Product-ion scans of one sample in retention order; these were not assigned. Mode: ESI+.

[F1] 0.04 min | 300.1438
240.1794 = 6; 242.2214 = 7; 254.2202 = 8; 255.1313 = 10; 265.2960 = 5; 282.2221 = 26; 283.1847 = 100

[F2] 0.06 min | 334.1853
97.0657 = 64; 99.0850 = 27; 101.0889 = 51; 108.9642 = 31; 113.0071 = 52; 115.0288 = 39; 149.0618 = 50; 157.0291 = 22; 169.0185 = 38; 171.0098 = 52; 204.0789 = 23; 299.1544 = 35; 316.3242 = 57; 317.2384 = 100

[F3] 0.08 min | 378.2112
97.0208 = 19; 98.8959 = 26; 101.0500 = 16; 115.0349 = 28; 123.0535 = 18; 141.0624 = 16; 157.0853 = 29; 248.1089 = 29; 318.2210 = 23; 332.3462 = 16; 342.3500 = 19; 343.2324 = 36; 360.2374 = 100; 361.2379 = 90

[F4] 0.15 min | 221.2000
109.0340 = 10; 111.0612 = 8; 113.0553 = 9; 125.1338 = 10; 135.9775 = 4; 161.0567 = 12; 163.0187 = 19; 175.1250 = 26; 179.0895 = 13; 191.0366 = 4; 193.1432 = 18; 203.0687 = 100; 203.8188 = 8

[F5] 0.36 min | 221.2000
109.0576 = 8; 125.0213 = 10; 137.1163 = 6; 151.1550 = 10; 159.2000 = 7; 161.0774 = 22; 163.1931 = 14; 175.0594 = 38; 176.0815 = 6; 177.2053 = 5; 179.1076 = 6; 189.1526 = 10; 193.0923 = 19; 203.1047 = 100

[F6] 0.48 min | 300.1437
123.0002 = 4; 142.0104 = 4; 237.0334 = 5; 240.1937 = 11; 254.1594 = 16; 265.1788 = 9; 282.0690 = 46; 283.1667 = 100

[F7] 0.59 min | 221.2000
122.9947 = 5; 125.0395 = 6; 127.0333 = 6; 133.0755 = 16; 146.9807 = 4; 150.1151 = 6; 161.0197 = 17; 163.0753 = 17; 175.0861 = 25; 177.1903 = 8; 179.1636 = 31; 189.1226 = 5; 193.2145 = 14; 203.0631 = 100

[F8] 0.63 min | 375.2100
162.9506 = 6; 171.1300 = 7; 217.0247 = 7; 223.1762 = 7; 273.3265 = 9; 299.2375 = 6; 312.2983 = 9; 315.2007 = 9; 329.2597 = 16; 330.3957 = 9; 331.1591 = 11; 340.2373 = 11; 357.2621 = 100; 358.1760 = 59

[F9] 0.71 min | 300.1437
123.0592 = 4; 223.0326 = 6; 242.0923 = 10; 246.2594 = 5; 254.1080 = 11; 255.2115 = 8; 264.2260 = 4; 265.2254 = 8; 282.2845 = 42; 283.1696 = 100

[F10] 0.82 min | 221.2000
136.1240 = 6; 137.0789 = 5; 161.0963 = 13; 163.0732 = 17; 165.0984 = 7; 175.1136 = 20; 179.0301 = 9; 193.2416 = 14; 203.0852 = 100

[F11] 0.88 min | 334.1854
97.1059 = 45; 99.0433 = 24; 100.9866 = 66; 109.0341 = 30; 111.0745 = 22; 113.0249 = 34; 115.0439 = 36; 148.9655 = 28; 167.1528 = 21; 169.0020 = 42; 171.0840 = 34; 299.2644 = 21; 316.2706 = 45; 317.2045 = 100

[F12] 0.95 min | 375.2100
123.0691 = 16; 255.2380 = 12; 287.1617 = 12; 293.0106 = 12; 301.1823 = 18; 311.2144 = 15; 313.2043 = 16; 315.2232 = 22; 317.1326 = 24; 331.2489 = 12; 339.2678 = 16; 340.2369 = 15; 357.2467 = 100; 358.2448 = 67

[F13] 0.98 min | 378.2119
97.0538 = 21; 99.0672 = 27; 115.0908 = 20; 121.1250 = 13; 142.0888 = 12; 157.0618 = 29; 159.1067 = 12; 248.2014 = 20; 295.3440 = 14; 315.2107 = 19; 320.3475 = 17; 343.2702 = 21; 360.2435 = 100; 361.2258 = 58

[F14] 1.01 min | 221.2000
97.0286 = 5; 109.0422 = 8; 111.0257 = 5; 122.9263 = 4; 125.0940 = 8; 137.0530 = 7; 151.0876 = 13; 161.0385 = 20; 163.1310 = 16; 175.0539 = 38; 177.1507 = 7; 179.0403 = 19; 193.0586 = 15; 203.1297 = 100

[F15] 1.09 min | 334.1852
97.0240 = 51; 101.0335 = 52; 108.9355 = 30; 112.9644 = 36; 115.0407 = 29; 123.0953 = 28; 149.0738 = 37; 167.0890 = 27; 169.0225 = 44; 171.0855 = 62; 271.0929 = 28; 299.1524 = 31; 316.1808 = 37; 317.1487 = 100

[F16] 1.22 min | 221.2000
121.0826 = 6; 125.1353 = 8; 135.1318 = 5; 137.0511 = 7; 149.1469 = 6; 161.0977 = 29; 163.0903 = 18; 175.0147 = 24; 177.2141 = 12; 179.0772 = 10; 189.1438 = 6; 193.1463 = 11; 203.0518 = 100; 204.1384 = 6

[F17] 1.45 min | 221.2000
121.1082 = 7; 123.0849 = 17; 135.0254 = 6; 149.0377 = 7; 157.1434 = 6; 159.1561 = 8; 161.0774 = 22; 163.0878 = 21; 165.0474 = 10; 174.9858 = 32; 177.0700 = 9; 179.1192 = 7; 193.1316 = 20; 203.1389 = 100

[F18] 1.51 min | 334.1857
97.0382 = 35; 99.0595 = 17; 101.0939 = 39; 109.0789 = 15; 110.9818 = 20; 113.0462 = 28; 115.0118 = 28; 149.0057 = 19; 157.1354 = 17; 169.0547 = 24; 171.0545 = 50; 299.1526 = 29; 316.3444 = 26; 317.2395 = 100

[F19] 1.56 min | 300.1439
176.0078 = 4; 254.2407 = 8; 264.1809 = 7; 265.2081 = 12; 282.0609 = 35; 283.0805 = 100

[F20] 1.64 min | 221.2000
109.1298 = 7; 111.0659 = 7; 113.0654 = 4; 125.0624 = 7; 133.1186 = 4; 139.1685 = 5; 151.1847 = 4; 161.1736 = 5; 163.1499 = 14; 165.1159 = 10; 175.0692 = 23; 193.2099 = 14; 203.0876 = 100

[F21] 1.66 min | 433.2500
141.1657 = 15; 289.1138 = 17; 321.0455 = 25; 323.1505 = 17; 335.0477 = 13; 345.1975 = 20; 359.2184 = 12; 373.1328 = 21; 375.2667 = 17; 389.1073 = 11; 397.3157 = 19; 398.2488 = 15; 415.2519 = 100; 416.3530 = 66

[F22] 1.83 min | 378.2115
99.0360 = 25; 101.0914 = 24; 111.0777 = 21; 113.0800 = 23; 115.0511 = 32; 123.1271 = 24; 140.9760 = 22; 157.1434 = 19; 318.2074 = 18; 319.1819 = 24; 327.2703 = 16; 343.2948 = 32; 360.2281 = 100; 361.2638 = 80

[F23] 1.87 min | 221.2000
109.1003 = 7; 119.1002 = 5; 125.1588 = 14; 151.1490 = 6; 161.1523 = 14; 163.2145 = 14; 165.1657 = 11; 175.0999 = 26; 189.2368 = 6; 203.1454 = 100; 204.0970 = 6

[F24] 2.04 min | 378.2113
97.1189 = 19; 99.0700 = 20; 111.0014 = 11; 113.0190 = 15; 115.0744 = 21; 123.0481 = 19; 141.1685 = 12; 164.2086 = 9; 248.2469 = 13; 318.2079 = 9; 343.3352 = 13; 360.2044 = 52; 361.2210 = 46; 369.7857 = 100

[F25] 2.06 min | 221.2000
125.1374 = 4; 133.0146 = 7; 137.1366 = 7; 149.1049 = 7; 161.1014 = 10; 165.1350 = 4; 175.1113 = 19; 177.1986 = 16; 179.1555 = 13; 203.2368 = 100

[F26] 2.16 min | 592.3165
235.0443 = 5; 323.1407 = 6; 367.1660 = 4; 529.2693 = 15; 557.2966 = 17; 575.2484 = 100; 583.0211 = 9

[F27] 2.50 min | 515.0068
104.9920 = 33; 186.9953 = 100; 268.9983 = 50

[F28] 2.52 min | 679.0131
104.9920 = 11; 186.9953 = 47; 268.9983 = 100

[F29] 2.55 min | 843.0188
433.0152 = 4; 515.0383 = 37; 596.9556 = 12; 678.9918 = 100; 761.0062 = 39

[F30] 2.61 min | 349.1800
185.0389 = 4; 209.1413 = 6; 210.1170 = 9; 267.0038 = 18; 289.1649 = 6; 303.3209 = 6; 317.2661 = 5; 331.3004 = 17; 340.3040 = 100

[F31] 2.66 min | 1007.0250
515.0176 = 5; 679.0001 = 18; 761.0303 = 11; 842.1642 = 12; 843.0624 = 100; 925.0695 = 24

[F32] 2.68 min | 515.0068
104.9921 = 33; 186.9954 = 100; 268.9984 = 48

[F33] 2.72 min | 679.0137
104.9920 = 11; 186.9954 = 47; 268.9983 = 100

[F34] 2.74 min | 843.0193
433.0190 = 5; 514.9732 = 42; 597.0082 = 12; 678.9755 = 100; 760.9772 = 39

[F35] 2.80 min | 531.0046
104.9920 = 60; 120.9662 = 27; 123.0413 = 8; 128.9535 = 28; 144.9845 = 12; 186.9954 = 100; 202.9694 = 72; 203.0288 = 14; 203.1738 = 56; 226.9877 = 60; 268.9979 = 34; 284.9720 = 32; 285.1770 = 30; 367.1818 = 8

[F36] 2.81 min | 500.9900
103.0387 = 5; 104.9920 = 26; 123.0414 = 7; 128.9535 = 13; 172.9797 = 13; 173.0184 = 7; 181.0834 = 10; 186.9953 = 100; 195.0996 = 7; 254.9826 = 26; 255.0216 = 6; 255.1197 = 8; 268.9983 = 54; 369.1931 = 6

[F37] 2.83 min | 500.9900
195.0753 = 12; 255.0818 = 20; 313.1473 = 13; 337.0380 = 13; 369.2188 = 15; 371.2401 = 31; 385.2659 = 14; 413.2010 = 11; 418.9156 = 100; 427.3115 = 15; 433.0571 = 40; 441.2912 = 19; 483.3517 = 22; 492.8826 = 11

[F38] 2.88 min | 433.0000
98.9839 = 40; 104.9920 = 54; 123.0409 = 9; 128.9534 = 34; 132.9869 = 9; 133.0863 = 16; 186.9954 = 100; 195.1015 = 7; 210.9508 = 15; 268.8940 = 6; 268.9975 = 16; 351.2484 = 78; 373.1878 = 10; 375.2077 = 8

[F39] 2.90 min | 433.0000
269.0515 = 19; 275.3055 = 5; 320.9873 = 6; 323.1191 = 5; 333.7993 = 4; 345.3093 = 8; 350.3652 = 5; 351.3076 = 22; 359.3323 = 5; 373.2971 = 12; 375.0788 = 5; 414.4543 = 19; 415.3412 = 100; 416.3016 = 41

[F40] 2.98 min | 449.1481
128.9534 = 5; 147.1164 = 5; 195.1017 = 8; 260.9922 = 26; 337.0233 = 65; 393.0859 = 100

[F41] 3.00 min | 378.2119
97.0647 = 81; 99.0442 = 100; 113.0591 = 44; 123.0804 = 97; 128.9537 = 52; 135.1474 = 41; 141.0561 = 51; 141.0914 = 44; 142.0993 = 56; 206.2060 = 45; 330.1613 = 65; 360.1044 = 55; 360.1791 = 47; 360.2638 = 66

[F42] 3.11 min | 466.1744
115.1009 = 48; 133.0862 = 98; 197.1891 = 100; 219.7750 = 42; 337.0226 = 56; 374.6882 = 44; 393.0865 = 75; 406.2342 = 60; 413.2721 = 46

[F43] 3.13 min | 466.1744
406.2220 = 4; 410.0662 = 5; 447.3694 = 6; 448.4806 = 36; 449.1697 = 100; 457.1764 = 27; 457.9521 = 8

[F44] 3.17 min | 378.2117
97.0644 = 100; 99.0439 = 94; 101.0598 = 79; 123.0804 = 52; 125.9046 = 34; 141.0911 = 55; 189.8605 = 41; 220.9500 = 37; 237.0742 = 37; 254.2314 = 37; 300.0829 = 40; 348.1873 = 34; 360.2188 = 48; 360.2538 = 45

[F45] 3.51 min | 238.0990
103.9935 = 14; 110.0855 = 4; 126.1102 = 11; 135.1517 = 4; 139.1701 = 7; 164.2016 = 9; 177.1425 = 5; 178.1955 = 36; 210.2305 = 9; 220.2037 = 100; 221.2150 = 15

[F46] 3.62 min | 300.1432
239.1181 = 4; 254.1836 = 11; 265.1971 = 5; 282.1248 = 34; 283.1436 = 100

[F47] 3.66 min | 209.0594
100.1119 = 1; 113.0597 = 1; 135.0806 = 1; 135.1167 = 1; 149.0598 = 1; 149.0960 = 1; 151.0752 = 1; 163.1119 = 2; 167.1067 = 2; 182.1901 = 1; 191.0704 = 1; 191.1068 = 2; 191.1427 = 1; 209.0598 = 100

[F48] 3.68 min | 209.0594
121.1106 = 8; 149.1524 = 10; 151.1142 = 18; 153.1026 = 7; 163.0850 = 11; 167.1612 = 44; 173.1878 = 12; 177.1385 = 5; 191.1077 = 100; 192.0229 = 5

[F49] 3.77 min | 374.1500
176.0819 = 24; 177.0856 = 5; 374.1556 = 100

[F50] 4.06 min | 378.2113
95.1249 = 15; 97.1039 = 15; 99.0756 = 21; 113.0410 = 16; 115.0663 = 24; 123.0431 = 13; 125.1369 = 14; 141.0644 = 23; 248.2969 = 33; 315.1388 = 13; 343.2316 = 17; 346.4201 = 51; 360.3682 = 100; 361.2022 = 66

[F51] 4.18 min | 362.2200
97.0410 = 12; 98.9948 = 22; 111.0725 = 7; 112.9863 = 12; 115.0473 = 8; 123.0048 = 11; 157.0095 = 20; 232.2232 = 8; 285.2917 = 8; 299.2541 = 10; 302.1669 = 16; 327.2012 = 22; 344.2899 = 29; 345.1901 = 100

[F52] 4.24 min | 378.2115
97.0669 = 15; 99.1064 = 32; 113.0986 = 27; 115.0417 = 39; 123.0193 = 25; 137.1555 = 17; 141.0127 = 12; 155.0911 = 16; 156.9984 = 24; 231.1534 = 11; 315.3217 = 11; 318.2540 = 14; 360.4259 = 100; 361.2904 = 54

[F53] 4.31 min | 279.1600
109.0644 = 8; 148.9504 = 29; 165.0260 = 4; 181.0384 = 4; 191.2179 = 6; 203.1479 = 4; 204.9662 = 100; 219.1744 = 11; 221.0752 = 12; 233.1690 = 8; 235.1484 = 6; 243.1360 = 22; 261.1139 = 84

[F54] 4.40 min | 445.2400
241.1710 = 11; 313.2240 = 10; 341.2087 = 11; 357.2180 = 10; 369.2427 = 10; 385.2166 = 15; 387.2536 = 27; 399.2900 = 10; 409.2849 = 28; 410.2184 = 10; 427.1932 = 100; 428.1925 = 38; 429.1625 = 50; 436.7600 = 14

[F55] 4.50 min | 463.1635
365.3788 = 5; 370.6883 = 5; 377.6941 = 14; 403.3525 = 9; 405.3333 = 5; 407.1457 = 100; 427.3787 = 10; 444.3479 = 5; 445.3262 = 37; 446.2863 = 10; 455.0625 = 7

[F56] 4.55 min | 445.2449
313.2340 = 11; 329.2783 = 7; 333.1735 = 12; 385.2263 = 18; 387.2054 = 19; 399.3372 = 15; 400.4010 = 8; 409.3657 = 21; 417.2249 = 8; 426.4109 = 21; 427.2677 = 100; 428.2089 = 37; 429.1353 = 46; 436.6857 = 17

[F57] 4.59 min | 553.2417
267.2402 = 12; 421.3728 = 14; 479.4672 = 16; 491.2488 = 16; 492.1314 = 14; 493.2751 = 47; 495.2931 = 93; 507.5033 = 13; 517.5018 = 24; 534.6150 = 13; 535.4003 = 100; 536.4526 = 15; 543.6931 = 14; 544.6439 = 39

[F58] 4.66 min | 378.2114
97.0292 = 33; 99.1026 = 28; 111.0606 = 14; 113.0435 = 35; 115.0672 = 36; 123.1021 = 13; 137.0729 = 12; 141.0710 = 18; 157.0470 = 14; 318.2126 = 16; 342.2520 = 21; 343.1540 = 22; 360.2372 = 100; 361.2674 = 65

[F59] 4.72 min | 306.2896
125.0362 = 12; 178.1472 = 5; 179.1060 = 7; 185.0645 = 16; 207.1360 = 11; 243.0799 = 35; 248.0998 = 8; 249.1775 = 7; 261.1847 = 5; 264.2331 = 5; 270.1299 = 8; 271.1540 = 12; 288.1816 = 57; 289.0614 = 100

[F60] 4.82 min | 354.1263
103.0940 = 19; 210.0613 = 16; 265.1669 = 24; 291.2210 = 15; 293.2187 = 15; 295.2747 = 19; 296.2778 = 21; 307.3263 = 20; 308.2066 = 19; 317.2666 = 16; 318.1099 = 16; 335.2512 = 84; 336.1807 = 100; 337.1889 = 30

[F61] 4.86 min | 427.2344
129.0021 = 6; 185.0711 = 10; 269.2118 = 28; 297.0891 = 8; 315.2949 = 11; 325.3238 = 8; 333.9740 = 100; 334.6830 = 27; 339.2333 = 10; 367.2119 = 16; 381.3146 = 6; 391.1592 = 8; 409.3140 = 41; 410.2578 = 15

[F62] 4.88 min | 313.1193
83.0905 = 24; 169.2011 = 13; 171.0866 = 10; 174.9897 = 11; 181.1182 = 12; 183.1778 = 15; 225.1093 = 20; 239.1686 = 12; 253.2372 = 21; 255.1527 = 11; 257.0591 = 71; 267.1817 = 28; 277.2693 = 11; 295.2697 = 100

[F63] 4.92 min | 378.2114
97.0489 = 32; 99.0708 = 33; 107.1051 = 25; 111.0562 = 19; 113.0712 = 28; 114.9730 = 35; 123.0322 = 20; 138.9516 = 20; 141.0904 = 19; 248.2399 = 18; 343.3290 = 22; 360.3274 = 100; 361.2902 = 42; 369.2789 = 21

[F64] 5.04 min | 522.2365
372.2377 = 4; 414.4150 = 4; 422.0981 = 100; 422.7861 = 26; 429.1205 = 7; 449.1769 = 43; 466.2163 = 5; 503.4584 = 5; 504.3888 = 18; 505.3541 = 16; 513.9254 = 4

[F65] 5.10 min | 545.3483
300.0534 = 4; 444.9550 = 11; 478.4218 = 100; 485.1872 = 6; 487.3604 = 4; 488.1935 = 5; 498.4155 = 11; 499.0746 = 8; 502.8313 = 8; 527.3898 = 10; 528.2792 = 4; 536.2867 = 12; 537.0273 = 5; 539.3874 = 4

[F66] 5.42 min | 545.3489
273.7253 = 6; 445.3109 = 29; 445.9859 = 13; 450.4348 = 8; 459.1482 = 100; 459.9558 = 11; 470.2432 = 6; 473.0856 = 6; 478.3603 = 49; 487.5350 = 15; 498.6599 = 6; 527.4202 = 18; 528.3566 = 8; 536.3022 = 8

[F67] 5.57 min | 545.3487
436.5315 = 4; 444.4778 = 100; 445.3247 = 54; 446.3239 = 6; 459.0800 = 9; 526.3846 = 5; 527.3088 = 11; 536.4340 = 4

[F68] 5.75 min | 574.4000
177.0805 = 8; 352.1713 = 10; 378.7006 = 9; 381.3131 = 13; 455.3736 = 12; 466.8644 = 16; 497.0489 = 9; 502.9015 = 23; 520.4219 = 69; 524.6342 = 100; 548.2291 = 9; 556.4034 = 68; 557.4000 = 34; 559.3408 = 9

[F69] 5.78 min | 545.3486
255.2765 = 22; 404.3560 = 17; 462.7254 = 17; 468.1099 = 24; 473.8625 = 100; 474.6717 = 18; 487.2500 = 17; 495.8446 = 24; 501.2559 = 16; 526.3459 = 56; 527.3456 = 95; 528.3511 = 51; 535.7205 = 23; 536.7365 = 55

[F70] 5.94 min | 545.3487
221.2513 = 14; 371.3485 = 16; 397.1498 = 14; 411.2872 = 19; 415.2221 = 24; 459.3924 = 13; 478.7696 = 17; 485.1409 = 25; 501.3951 = 18; 509.5823 = 28; 525.0870 = 16; 526.4816 = 100; 527.5611 = 95; 528.5233 = 26

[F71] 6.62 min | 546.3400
104.1068 = 39; 105.1101 = 11; 184.0733 = 100; 185.0769 = 30; 186.0775 = 16; 527.3334 = 6; 528.3345 = 7; 546.3451 = 13

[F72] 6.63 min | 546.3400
184.0571 = 30; 185.0377 = 8; 527.4227 = 100; 528.3720 = 50; 529.3934 = 9

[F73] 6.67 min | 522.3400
104.1067 = 41; 105.1100 = 13; 184.0732 = 100; 185.0768 = 37; 186.0775 = 23; 504.3345 = 11; 522.3452 = 22

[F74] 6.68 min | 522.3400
183.9963 = 39; 185.0068 = 12; 186.0141 = 5; 502.6122 = 5; 503.3436 = 100; 504.3294 = 77

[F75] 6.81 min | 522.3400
104.1067 = 42; 105.1101 = 16; 184.0732 = 100; 185.0768 = 37; 186.0775 = 26; 504.3340 = 10; 522.3452 = 23

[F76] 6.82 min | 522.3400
184.0559 = 36; 185.0629 = 12; 186.0526 = 6; 503.4188 = 70; 504.3813 = 100

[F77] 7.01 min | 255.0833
111.0507 = 4; 113.0800 = 4; 153.1064 = 5; 167.1468 = 14; 179.1086 = 4; 195.9860 = 6; 197.1796 = 4; 209.1542 = 24; 213.2132 = 9; 236.2104 = 10; 237.1770 = 100; 238.2871 = 8

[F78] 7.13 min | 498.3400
104.1068 = 6; 184.0733 = 100; 185.0768 = 38; 186.0775 = 26; 498.3456 = 4

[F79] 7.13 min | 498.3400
184.0627 = 100; 185.0467 = 41; 186.0678 = 25; 478.4274 = 4; 479.4296 = 66; 480.4165 = 87

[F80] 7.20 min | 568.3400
104.1069 = 39; 146.9819 = 5; 509.2634 = 100; 568.3369 = 14

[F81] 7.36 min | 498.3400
104.1068 = 39; 105.1101 = 11; 184.0733 = 100; 185.0769 = 34; 186.0776 = 18; 479.3327 = 5; 480.3344 = 6; 498.3448 = 10

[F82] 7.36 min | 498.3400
104.0922 = 5; 184.0454 = 22; 185.0249 = 8; 479.3702 = 100; 480.3339 = 22

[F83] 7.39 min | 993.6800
104.1070 = 58; 105.1102 = 9; 184.0736 = 100; 185.0771 = 15; 478.3303 = 11; 479.3330 = 12; 496.3409 = 54; 497.3439 = 65; 498.3457 = 21

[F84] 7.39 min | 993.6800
478.4497 = 15; 479.4061 = 16; 496.6856 = 100; 497.3933 = 54; 498.2220 = 14; 510.4016 = 5; 511.3879 = 6; 599.5313 = 19; 600.4446 = 26; 601.3906 = 6

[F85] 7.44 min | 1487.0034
104.1068 = 34; 184.0733 = 57; 478.3289 = 12; 496.3396 = 100

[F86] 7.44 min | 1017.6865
104.1068 = 17; 184.0733 = 100; 478.3296 = 5; 496.3401 = 28; 522.3557 = 8

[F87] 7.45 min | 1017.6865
478.3585 = 20; 496.3792 = 100; 504.3647 = 14; 510.3862 = 9; 519.3747 = 6; 520.3600 = 6; 521.5665 = 7; 522.3654 = 95; 536.3847 = 7; 625.4910 = 35; 679.4291 = 7

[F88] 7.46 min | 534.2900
104.1068 = 100; 475.2214 = 88; 534.2950 = 39

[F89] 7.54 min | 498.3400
104.1067 = 43; 105.1101 = 14; 184.0732 = 100; 185.0768 = 39; 186.0774 = 26; 480.3336 = 9; 498.3449 = 26

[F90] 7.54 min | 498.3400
104.0597 = 9; 105.0430 = 4; 184.0436 = 39; 185.0316 = 15; 186.0236 = 7; 478.3967 = 5; 479.3726 = 95; 480.3592 = 100

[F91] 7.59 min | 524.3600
184.0450 = 25; 185.0216 = 8; 505.3882 = 100; 506.3506 = 34

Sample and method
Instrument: LTQ Velos ETD
Preparation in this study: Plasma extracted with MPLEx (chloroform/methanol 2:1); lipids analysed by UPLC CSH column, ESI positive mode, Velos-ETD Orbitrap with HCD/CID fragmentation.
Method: LC-MS/MS lipidomics, positive mode
Run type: pooled QC
Study: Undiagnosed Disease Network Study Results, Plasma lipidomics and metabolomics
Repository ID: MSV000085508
